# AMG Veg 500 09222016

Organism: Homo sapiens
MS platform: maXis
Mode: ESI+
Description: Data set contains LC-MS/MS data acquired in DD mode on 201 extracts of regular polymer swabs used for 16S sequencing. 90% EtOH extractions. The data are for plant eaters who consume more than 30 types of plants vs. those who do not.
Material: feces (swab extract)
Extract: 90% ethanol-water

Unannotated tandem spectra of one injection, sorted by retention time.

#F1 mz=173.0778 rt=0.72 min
87.0455 (11), 94.9483 (15), 115.0039 (11), 122.0192 (18), 132.0036 (17), 144.9595 (13), 150.0147 (23), 155.0749 (11), 155.9802 (9), 173.0784 (100)

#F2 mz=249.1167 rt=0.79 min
148.0566 (11), 161.0665 (18), 163.0253 (15), 181.0375 (9), 189.0410 (12), 205.0895 (13), 207.0527 (28), 226.0889 (11), 227.1071 (9), 249.1160 (100)

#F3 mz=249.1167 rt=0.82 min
138.0527 (3), 183.0783 (4), 196.9953 (3), 202.9989 (4), 203.9394 (5), 205.0400 (3), 205.0881 (3), 207.0520 (10), 227.1052 (6), 249.1156 (100)

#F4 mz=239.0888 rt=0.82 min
89.0604 (15), 102.0138 (9), 163.9286 (6), 171.9296 (7), 172.0214 (7), 187.9417 (8), 200.9416 (7), 224.9641 (9), 227.9574 (8), 239.0896 (100)

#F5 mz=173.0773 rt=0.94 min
84.9590 (29), 90.9051 (19), 128.1386 (22), 128.9854 (20), 129.0521 (16), 130.9648 (16), 148.9731 (13), 150.0129 (29), 154.9650 (13), 173.0795 (100)

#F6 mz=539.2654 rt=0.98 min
228.9042 (1), 299.0578 (1), 313.1147 (1), 368.8656 (1), 481.2610 (26), 482.2769 (3), 498.4966 (3), 508.2145 (1), 537.3820 (1), 539.2677 (100)

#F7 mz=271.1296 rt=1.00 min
124.0453 (9), 148.0535 (9), 163.0328 (8), 189.0355 (9), 207.0572 (8), 227.1028 (7), 246.9306 (8), 251.0819 (14), 254.2512 (9), 271.1328 (100)

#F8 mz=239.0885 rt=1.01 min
89.0590 (5), 131.9719 (6), 165.1598 (7), 184.9990 (6), 199.0070 (8), 204.9388 (8), 216.0304 (23), 232.9159 (5), 239.0887 (100)

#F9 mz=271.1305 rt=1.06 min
81.0708 (5), 145.0176 (9), 146.0561 (5), 149.0274 (6), 163.0265 (19), 203.0524 (6), 207.0572 (11), 228.9004 (4), 248.8901 (8), 271.1285 (100)

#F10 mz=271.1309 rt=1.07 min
159.0826 (9), 163.0256 (12), 192.0763 (8), 205.0913 (16), 206.8914 (9), 207.0537 (20), 249.1071 (8), 251.0754 (11), 263.9057 (9), 271.1303 (100)

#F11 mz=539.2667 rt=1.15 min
243.9355 (3), 360.1858 (3), 438.7972 (3), 455.7827 (3), 472.8234 (4), 481.2592 (32), 482.2635 (4), 493.8295 (4), 498.9983 (3), 539.2666 (100)

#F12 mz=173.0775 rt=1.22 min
84.9595 (20), 125.9886 (6), 130.9671 (13), 148.9853 (11), 150.0105 (38), 153.9636 (13), 173.0767 (100)

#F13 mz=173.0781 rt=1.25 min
84.9601 (15), 99.9320 (13), 113.9399 (12), 115.0361 (8), 131.9300 (15), 132.0022 (11), 149.9409 (8), 150.0152 (10), 159.0839 (9), 173.0793 (100)

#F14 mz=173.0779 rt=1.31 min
80.9912 (10), 88.0187 (9), 137.8868 (10), 145.0759 (11), 149.9503 (8), 149.9743 (9), 150.0118 (14), 156.9587 (9), 170.0822 (11), 173.0774 (100)

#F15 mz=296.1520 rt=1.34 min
89.0600 (14), 129.0537 (24), 133.0807 (18), 169.0442 (20), 179.0069 (13), 204.1382 (19), 257.2530 (21), 267.9148 (20), 294.1435 (37), 296.1541 (100)

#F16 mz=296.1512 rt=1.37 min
112.0873 (31), 138.9809 (35), 145.0975 (32), 167.0078 (30), 183.0368 (45), 258.9624 (36), 266.9087 (33), 273.0788 (33), 290.8845 (32), 294.1511 (100)

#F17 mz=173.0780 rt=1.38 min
84.9604 (13), 106.9914 (13), 120.9735 (15), 131.9500 (14), 132.0119 (14), 141.0707 (19), 142.9786 (16), 149.9416 (14), 154.0819 (14), 173.0803 (100)

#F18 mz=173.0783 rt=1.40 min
100.1145 (9), 136.0682 (11), 145.0722 (8), 147.0640 (8), 150.0100 (13), 154.9680 (7), 155.0692 (7), 156.9707 (7), 161.0883 (10), 173.0764 (100)

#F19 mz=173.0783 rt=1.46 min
84.9597 (42), 125.9617 (23), 141.0701 (18), 148.0265 (13), 149.9404 (19), 150.0153 (38), 150.0809 (22), 155.9696 (13), 159.0825 (14), 173.0793 (100)

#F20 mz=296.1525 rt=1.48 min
172.9280 (20), 183.0728 (18), 203.0603 (21), 231.1016 (17), 239.1513 (18), 239.2473 (18), 249.0990 (18), 262.8992 (17), 294.1437 (16), 296.1494 (100)

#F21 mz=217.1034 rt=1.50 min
84.9605 (7), 106.0410 (14), 118.9507 (9), 145.0202 (6), 183.1476 (7), 204.9153 (10), 211.0234 (10), 217.1026 (100)

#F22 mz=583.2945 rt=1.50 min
105.0410 (1), 201.9684 (2), 228.9777 (2), 266.9115 (1), 472.7955 (2), 522.4710 (1), 525.2845 (17), 526.3012 (4), 534.9366 (1), 583.2927 (100)

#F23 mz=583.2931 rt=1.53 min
400.7819 (2), 431.9488 (2), 441.2946 (2), 481.2571 (2), 501.0975 (1), 525.2827 (16), 526.2928 (6), 527.3304 (2), 541.7318 (2), 583.2922 (100)

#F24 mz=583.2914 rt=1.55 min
345.8424 (2), 356.9084 (2), 415.8513 (2), 495.2424 (2), 521.0055 (2), 523.9631 (2), 525.1893 (1), 525.2872 (18), 526.2801 (3), 583.2922 (100)

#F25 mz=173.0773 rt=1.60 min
84.9614 (26), 109.1068 (21), 125.9856 (11), 146.0831 (16), 149.9370 (10), 150.0112 (29), 161.9925 (5), 169.9475 (8), 173.0779 (100)

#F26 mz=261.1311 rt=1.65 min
86.9514 (12), 123.0861 (15), 189.0419 (10), 205.0470 (15), 211.0213 (10), 218.9876 (12), 232.9381 (12), 239.8853 (11), 256.9572 (11), 261.1338 (100)

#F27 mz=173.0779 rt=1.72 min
84.9603 (42), 89.9412 (9), 101.9400 (8), 132.0113 (9), 138.9945 (12), 143.9965 (9), 145.9773 (8), 148.9756 (9), 161.0804 (12), 173.0786 (100)

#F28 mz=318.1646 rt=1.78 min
89.0609 (8), 97.0639 (11), 151.0243 (9), 177.1131 (11), 221.9666 (9), 248.8957 (9), 266.9187 (11), 267.1113 (8), 293.9019 (8), 318.1647 (100)

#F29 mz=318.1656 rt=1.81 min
156.0775 (7), 181.9977 (10), 184.1325 (13), 212.0637 (15), 214.1141 (7), 251.9975 (8), 257.9485 (8), 264.9033 (9), 272.9485 (8), 318.1649 (100)

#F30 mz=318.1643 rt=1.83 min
90.0505 (100), 130.0682 (76), 155.0997 (86), 167.0935 (98), 171.0375 (79), 244.8548 (90), 248.9389 (81), 267.8801 (76), 287.0959 (81), 304.1137 (71)

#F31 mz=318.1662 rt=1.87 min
90.9800 (5), 133.0890 (4), 135.1134 (8), 168.1010 (5), 249.1643 (4), 255.2275 (5), 274.1792 (4), 292.9363 (5), 316.1649 (4), 318.1635 (100)

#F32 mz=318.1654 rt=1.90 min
167.0957 (6), 172.0594 (5), 198.9554 (5), 208.8794 (7), 248.9059 (7), 248.9504 (5), 253.9023 (6), 264.9062 (7), 316.1140 (8), 318.1669 (100)

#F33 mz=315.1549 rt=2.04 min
145.0189 (18), 163.0229 (16), 166.0331 (15), 196.0972 (18), 207.0485 (30), 251.0803 (18), 277.0940 (24), 286.8737 (15), 301.0645 (17), 315.1588 (100)

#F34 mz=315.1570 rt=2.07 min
89.0504 (5), 133.0881 (7), 149.0611 (5), 152.0590 (5), 161.0669 (6), 207.0545 (20), 225.0598 (5), 228.8894 (6), 251.0804 (7), 315.1557 (100)

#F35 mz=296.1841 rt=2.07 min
80.0541 (25), 87.0450 (14), 89.0591 (100), 102.0661 (25), 124.0797 (20), 131.0696 (13), 133.0843 (44), 143.0956 (13), 177.1174 (10), 223.0949 (12)

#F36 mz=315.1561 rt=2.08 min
89.0601 (11), 133.0851 (12), 147.0513 (9), 161.0672 (7), 163.0297 (7), 207.0534 (16), 233.0668 (11), 251.0809 (7), 277.1011 (7), 315.1556 (100)

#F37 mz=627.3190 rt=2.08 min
431.2968 (1), 446.3088 (2), 448.2063 (2), 449.7924 (2), 550.7535 (2), 569.0916 (2), 569.3148 (19), 570.3215 (7), 591.1530 (2), 627.3189 (100)

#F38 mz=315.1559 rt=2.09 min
161.0669 (8), 177.1156 (11), 181.0368 (11), 193.0669 (8), 233.0752 (9), 251.0818 (15), 263.9103 (10), 277.0978 (14), 293.1370 (12), 315.1572 (100)

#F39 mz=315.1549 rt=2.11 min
133.0854 (11), 145.0167 (9), 161.0620 (14), 163.0276 (12), 181.0379 (15), 197.1061 (8), 207.0561 (8), 291.8956 (7), 313.1645 (7), 315.1556 (100)

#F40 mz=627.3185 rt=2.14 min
401.3011 (1), 459.8923 (1), 474.6718 (1), 563.0376 (1), 569.2486 (1), 569.3143 (15), 570.3133 (8), 625.3447 (2), 625.4684 (1), 627.3189 (100)

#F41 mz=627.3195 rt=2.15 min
103.0367 (3), 189.0443 (2), 255.0952 (2), 301.1183 (2), 450.8060 (2), 479.0071 (2), 569.3121 (28), 570.3194 (6), 625.2918 (2), 627.3184 (100)

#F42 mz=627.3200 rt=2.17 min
177.1064 (2), 495.2469 (2), 509.9765 (2), 521.2668 (2), 528.1558 (2), 569.3096 (19), 570.3198 (9), 582.1682 (2), 624.2961 (2), 627.3173 (100)

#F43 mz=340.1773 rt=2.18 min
89.0578 (4), 167.0875 (2), 176.9847 (3), 192.1088 (3), 210.1142 (3), 256.0523 (3), 318.1576 (3), 333.8941 (2), 338.1808 (3), 340.1787 (100)

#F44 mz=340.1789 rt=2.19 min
80.0545 (3), 89.0611 (5), 94.9578 (2), 157.0899 (3), 165.1323 (3), 167.0919 (3), 174.0775 (2), 220.0930 (3), 259.9162 (3), 340.1780 (100)

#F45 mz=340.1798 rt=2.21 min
89.0601 (4), 133.0836 (4), 158.0736 (2), 188.0796 (2), 310.9506 (2), 315.8590 (2), 317.8884 (2), 337.4165 (2), 337.6851 (3), 340.1780 (100)

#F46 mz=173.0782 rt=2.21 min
84.9586 (12), 121.0705 (10), 121.0902 (5), 137.9643 (12), 150.0172 (16), 167.9560 (6), 173.0753 (100)

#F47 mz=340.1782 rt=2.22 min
89.0601 (4), 102.0683 (3), 133.0874 (3), 146.0936 (1), 225.8681 (1), 298.9268 (1), 338.1128 (1), 338.1675 (3), 338.6745 (2), 340.1783 (100)

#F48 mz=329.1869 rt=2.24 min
89.0595 (100), 133.0853 (48), 144.0755 (55), 166.0899 (21), 177.1110 (23), 188.1039 (20), 221.1369 (18), 263.9095 (19), 281.9178 (11), 283.1792 (17)

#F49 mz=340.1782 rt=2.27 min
89.0599 (1), 131.0697 (1), 133.0875 (2), 166.0929 (1), 211.0442 (1), 295.1103 (1), 307.8735 (1), 337.6800 (1), 338.1678 (1), 340.1783 (100)

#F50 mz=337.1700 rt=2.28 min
89.0594 (22), 103.0400 (11), 133.0846 (17), 163.0271 (15), 166.0892 (23), 207.0536 (10), 233.0698 (10), 251.0795 (14), 277.0970 (18), 337.1702 (100)

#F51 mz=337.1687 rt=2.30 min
89.0590 (100), 124.0780 (25), 130.0708 (22), 144.0780 (26), 196.0848 (25), 205.0833 (24), 251.0797 (53), 277.0941 (33), 279.8509 (25), 321.1144 (29)

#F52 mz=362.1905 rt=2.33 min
89.0584 (3), 90.0632 (1), 102.0687 (1), 133.0858 (3), 144.0768 (1), 177.1095 (1), 234.0674 (1), 359.6874 (2), 360.1834 (3), 362.1915 (100)

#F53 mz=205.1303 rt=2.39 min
82.0637 (5), 145.9265 (7), 166.0744 (18), 179.1208 (11), 192.0757 (24), 205.1333 (100)

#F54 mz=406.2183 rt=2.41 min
89.0596 (4), 102.0679 (1), 133.0853 (4), 144.0754 (3), 166.0916 (2), 188.1024 (1), 207.0509 (1), 403.7102 (3), 404.2175 (2), 406.2174 (100)

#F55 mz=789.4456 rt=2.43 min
89.0600 (2), 153.0887 (1), 454.1664 (1), 542.4119 (1), 561.8508 (1), 694.1677 (1), 768.4647 (1), 787.4387 (1), 787.4971 (1), 789.4467 (100)

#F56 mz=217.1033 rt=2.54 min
97.0987 (9), 127.0749 (8), 156.1749 (11), 181.0793 (23), 191.0208 (11), 198.1831 (9), 217.1044 (100)

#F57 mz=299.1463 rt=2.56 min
102.0905 (7), 131.0408 (7), 189.9931 (7), 193.1425 (13), 211.1654 (6), 216.1214 (6), 254.0739 (7), 281.2536 (9), 297.1615 (8), 299.1477 (100)

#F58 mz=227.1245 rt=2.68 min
107.0851 (7), 120.9532 (4), 162.9091 (6), 163.9352 (7), 181.9501 (14), 202.9739 (3), 227.1236 (100)

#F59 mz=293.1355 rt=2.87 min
84.0782 (9), 105.0678 (8), 149.0383 (8), 151.1093 (8), 169.1181 (8), 211.1370 (9), 222.9177 (7), 233.1184 (29), 277.0251 (8), 293.1326 (100)

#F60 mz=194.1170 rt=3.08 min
89.0576 (12), 135.0442 (7), 135.1111 (13), 136.0506 (12), 151.0948 (13), 194.1152 (100)

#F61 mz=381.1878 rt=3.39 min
105.0335 (6), 177.1199 (6), 179.1420 (16), 227.2026 (11), 233.1216 (7), 261.1493 (6), 262.1521 (6), 321.1648 (38), 379.1700 (11), 381.1846 (100)

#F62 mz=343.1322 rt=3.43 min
147.0604 (7), 161.0683 (9), 183.0629 (12), 207.1138 (6), 251.0730 (8), 327.1994 (8), 336.1508 (7), 340.9889 (8), 341.1942 (7), 343.1301 (100)

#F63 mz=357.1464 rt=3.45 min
81.0711 (4), 95.0288 (4), 153.0838 (4), 212.9943 (5), 264.1289 (4), 323.2553 (5), 331.1966 (6), 355.1307 (5), 355.2145 (8), 357.1456 (100)

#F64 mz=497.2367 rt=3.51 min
105.0707 (6), 133.0998 (7), 175.1451 (8), 375.2135 (6), 435.2345 (21), 436.2415 (4), 437.2130 (24), 438.2148 (5), 495.2551 (81), 497.2349 (100)

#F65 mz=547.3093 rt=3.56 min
80.0560 (3), 147.1189 (3), 227.2009 (3), 269.2050 (3), 321.1556 (3), 503.3049 (3), 545.1693 (3), 545.2701 (3), 545.3646 (67), 547.3107 (100)

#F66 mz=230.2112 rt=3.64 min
163.0270 (6), 191.1276 (5), 196.1035 (3), 202.2194 (20), 203.1794 (5), 203.2193 (6), 212.2017 (28), 212.2686 (5), 226.9484 (3), 230.2085 (100)

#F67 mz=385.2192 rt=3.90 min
98.9722 (1), 109.1009 (1), 147.0978 (1), 163.1094 (1), 212.0833 (1), 265.2274 (1), 327.2206 (1), 361.2196 (1), 378.8818 (1), 385.2185 (100)

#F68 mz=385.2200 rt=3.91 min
138.0302 (1), 212.2319 (1), 245.0594 (1), 264.2140 (1), 324.1959 (1), 327.1985 (1), 342.2144 (2), 343.2141 (1), 360.2247 (2), 385.2184 (100)

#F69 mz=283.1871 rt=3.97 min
109.1033 (7), 137.0941 (8), 149.1279 (5), 165.1117 (8), 181.1612 (5), 185.1857 (8), 228.8885 (8), 259.0565 (6), 265.8935 (7), 283.1879 (100)

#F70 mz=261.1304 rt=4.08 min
132.0535 (9), 173.0814 (10), 188.1206 (9), 208.8782 (10), 214.1206 (34), 229.1479 (59), 241.1418 (11), 244.1657 (100), 245.1701 (22), 261.1285 (63)

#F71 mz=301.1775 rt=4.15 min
168.0844 (9), 177.1141 (9), 235.1036 (6), 240.0997 (11), 253.0688 (5), 297.1012 (35), 298.1019 (10), 299.1080 (6), 299.1817 (9), 301.1781 (100)

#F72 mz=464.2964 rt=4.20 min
89.0599 (15), 95.0845 (3), 133.0848 (8), 144.0767 (2), 177.1109 (4), 183.1729 (4), 188.1062 (3), 227.2002 (100), 228.2030 (11), 333.1912 (3)

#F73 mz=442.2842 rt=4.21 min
89.0596 (12), 95.0857 (4), 109.1008 (3), 133.0845 (6), 177.1118 (4), 183.1755 (7), 227.1993 (100), 228.2021 (14), 333.1869 (3), 377.2108 (4)

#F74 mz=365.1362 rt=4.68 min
136.1186 (8), 155.0100 (8), 203.9320 (9), 227.2022 (13), 257.1460 (9), 258.1067 (11), 293.8356 (9), 323.1787 (8), 337.3128 (9), 365.1319 (100)

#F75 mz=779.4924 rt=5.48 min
495.2397 (5), 719.4915 (5), 720.4915 (2), 777.4977 (100), 779.4967 (35)

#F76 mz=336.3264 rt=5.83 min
109.1256 (3), 137.1251 (2), 150.1232 (10), 152.1400 (3), 194.1221 (10), 195.1314 (11), 224.1751 (100), 225.1821 (6), 336.3251 (90)

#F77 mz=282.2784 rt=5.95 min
86.0646 (21), 87.0416 (15), 95.0849 (14), 97.0644 (15), 100.0747 (23), 121.0985 (28), 135.1111 (25), 170.1606 (22), 247.2441 (15), 282.2763 (100)

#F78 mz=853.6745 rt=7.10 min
227.1991 (8), 228.2017 (2), 255.2357 (1), 283.2609 (4), 284.2685 (4), 311.2981 (2), 807.9971 (6), 849.6072 (19), 850.6050 (4), 853.6737 (100)

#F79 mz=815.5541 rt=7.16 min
227.1996 (4), 228.2036 (3), 453.4406 (1), 531.3536 (2), 589.3563 (17), 590.3619 (4), 811.5967 (4), 812.6006 (6), 813.5717 (6), 815.5494 (100)

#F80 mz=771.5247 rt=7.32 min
227.2024 (2), 228.2002 (1), 363.1625 (1), 413.2405 (1), 457.2836 (1), 545.3248 (2), 546.3351 (1), 767.5612 (1), 768.5698 (2), 771.5226 (100)

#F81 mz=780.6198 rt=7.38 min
171.1365 (3), 199.1681 (3), 227.1996 (37), 228.2044 (7), 255.2278 (3), 271.2286 (1), 311.2958 (3), 693.9998 (1), 776.5458 (2), 780.6208 (100)

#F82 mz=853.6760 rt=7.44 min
227.2016 (2), 245.9347 (2), 283.2633 (5), 284.2652 (2), 311.2946 (3), 312.2961 (2), 808.0013 (8), 808.9996 (1), 849.7073 (2), 853.6755 (100)

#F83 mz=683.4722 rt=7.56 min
227.2009 (4), 255.2301 (2), 275.1089 (4), 283.2569 (2), 311.2865 (1), 413.2481 (1), 457.2745 (26), 458.2832 (6), 681.4907 (2), 683.4711 (100)

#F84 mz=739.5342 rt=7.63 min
117.0924 (1), 171.1359 (2), 172.1420 (1), 175.1320 (1), 227.1952 (1), 283.2617 (1), 457.2733 (1), 499.4548 (1), 736.4807 (1), 739.5336 (100)

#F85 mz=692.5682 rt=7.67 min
143.1076 (4), 199.1676 (3), 227.2007 (48), 228.2005 (6), 308.2859 (2), 311.2904 (5), 313.2704 (5), 689.4907 (2), 689.9598 (3), 692.5679 (100)

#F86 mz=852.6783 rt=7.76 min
149.0235 (4), 171.1367 (4), 227.2000 (25), 228.2019 (3), 255.2299 (20), 256.2382 (5), 283.2611 (2), 311.2928 (6), 808.0046 (12), 852.6775 (100)

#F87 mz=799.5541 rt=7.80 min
117.0919 (4), 175.1315 (3), 227.1987 (3), 233.1769 (2), 255.2326 (2), 545.3317 (2), 573.3555 (3), 796.5964 (3), 797.5848 (2), 799.5542 (100)

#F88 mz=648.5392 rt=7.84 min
91.0555 (4), 131.0825 (3), 139.1446 (3), 214.1375 (3), 227.1994 (44), 228.2015 (3), 283.2592 (4), 645.4446 (7), 645.8967 (4), 648.5438 (100)

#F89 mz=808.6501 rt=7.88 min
171.1355 (3), 227.1998 (20), 228.1986 (2), 255.2307 (19), 256.2332 (2), 283.2620 (2), 311.2946 (6), 352.1751 (3), 805.5673 (2), 808.6517 (100)

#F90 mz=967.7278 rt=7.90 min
227.1999 (100), 228.2028 (13), 229.2067 (2), 255.2308 (23), 256.2349 (5), 271.2254 (2), 283.2621 (99), 284.2657 (18), 311.2932 (3), 359.2790 (3)

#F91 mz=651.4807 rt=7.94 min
81.0299 (2), 109.1014 (2), 145.0612 (2), 175.1317 (2), 283.2651 (1), 308.2584 (1), 395.2876 (1), 648.4553 (2), 649.4728 (1), 651.4805 (100)

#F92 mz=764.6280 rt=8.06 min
171.1428 (2), 199.1683 (17), 227.2011 (14), 255.2318 (14), 257.2374 (2), 283.2615 (4), 309.2736 (9), 761.5508 (3), 762.6044 (7), 764.6255 (100)

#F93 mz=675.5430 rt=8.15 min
227.2001 (100), 228.2042 (13), 255.2316 (99), 256.2358 (17), 283.2636 (3)

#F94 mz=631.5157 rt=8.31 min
199.1673 (3), 227.1998 (100), 228.2041 (12), 255.2314 (98), 256.2341 (18), 283.2632 (3)

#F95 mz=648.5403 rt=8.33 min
199.1661 (3), 227.1999 (91), 228.2039 (11), 255.2315 (100), 256.2343 (19), 283.2646 (3), 425.2839 (2), 453.3210 (3), 648.5377 (14)

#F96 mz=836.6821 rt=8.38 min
227.2003 (46), 228.2047 (6), 255.2317 (10), 283.2633 (15), 309.2780 (26), 310.2791 (5), 832.7218 (6), 833.7288 (6), 834.6638 (17), 836.6818 (100)

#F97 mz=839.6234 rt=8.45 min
227.1998 (5), 228.2030 (1), 309.2802 (2), 310.2808 (3), 311.2939 (1), 557.3668 (1), 835.6666 (6), 836.6709 (5), 837.6855 (2), 839.6222 (100)

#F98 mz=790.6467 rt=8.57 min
227.1995 (100), 228.2027 (14), 255.2252 (3), 283.2651 (15), 284.2655 (5), 309.2787 (93), 310.2832 (15), 311.2937 (14), 312.2952 (6), 790.6411 (43)

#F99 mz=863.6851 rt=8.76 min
227.2006 (100), 228.2031 (17), 255.2309 (28), 256.2361 (4), 283.2622 (25), 284.2661 (5), 297.2789 (3), 311.2945 (85), 312.2970 (16)

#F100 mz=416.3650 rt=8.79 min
123.0799 (8), 135.0809 (4), 149.0964 (4), 150.0668 (16), 151.0750 (96), 152.0785 (10), 177.0891 (15), 191.1053 (21), 205.1237 (7), 416.3649 (100)
